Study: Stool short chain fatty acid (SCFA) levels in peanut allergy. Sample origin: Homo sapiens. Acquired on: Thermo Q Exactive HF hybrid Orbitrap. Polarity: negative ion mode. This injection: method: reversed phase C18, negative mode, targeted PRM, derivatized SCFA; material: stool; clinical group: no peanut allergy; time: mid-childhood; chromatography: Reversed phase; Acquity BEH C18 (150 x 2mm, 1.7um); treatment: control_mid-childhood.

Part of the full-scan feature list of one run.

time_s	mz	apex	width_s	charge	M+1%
650	434.9920	7.7e3	7	-	-
650	351.1246	1.2e4	2	-	-
650	187.1337	9.7e3	5	-	-
651	188.8873	8.9e3	17	-	-
651	159.9812	8.6e3	5	-	-
651	356.2298	1.6e4	2	-	-
651	345.0189	1.1e4	21	-	-
651	306.9990	8.7e3	6	-	-
651	239.0148	8.2e3	3	-	-
651	459.0483	7.5e3	4	-	-
651	344.9965	7.4e3	2	-	-
651	243.9472	6.8e3	2	-	-
651	286.9766	6.6e3	4	-	-
651	302.8996	6.5e3	6	-	-
651	422.1843	9.6e3	2	-	-
651	212.9976	9.0e3	6	-	-
651	339.0290	8.4e3	10	-	-
651	297.0372	6.7e3	5	-	-
651	235.0203	8.4e3	5	-	-
651	341.1301	6.7e3	2	-	-
651	209.9189	6.6e3	2	-	-
652	475.0231	9.1e3	4	-	-
652	319.0231	1.1e4	3	-	-
652	279.1376	8.3e3	2	-	-
652	377.2737	7.9e3	6	-	-
652	187.8885	7.6e3	4	-	-
652	368.9795	7.0e3	1	-	-
653	321.1210	1.1e4	2	-	-
653	275.1156	9.9e3	2	-	-
653	156.8941	8.3e3	3	-	-
653	429.0013	8.6e3	2	-	-
653	197.0028	7.7e3	7	-	-
653	377.0449	7.6e3	3	-	-
653	267.9092	7.6e3	2	-	-
653	447.0480	6.7e3	2	-	-
653	242.8750	8.8e3	4	-	-
654	265.1426	1.0e4	2	-	-
654	184.8956	7.5e3	3	-	-
654	187.0185	6.2e3	4	-	-
654	447.1353	2.0e4	4	-	-
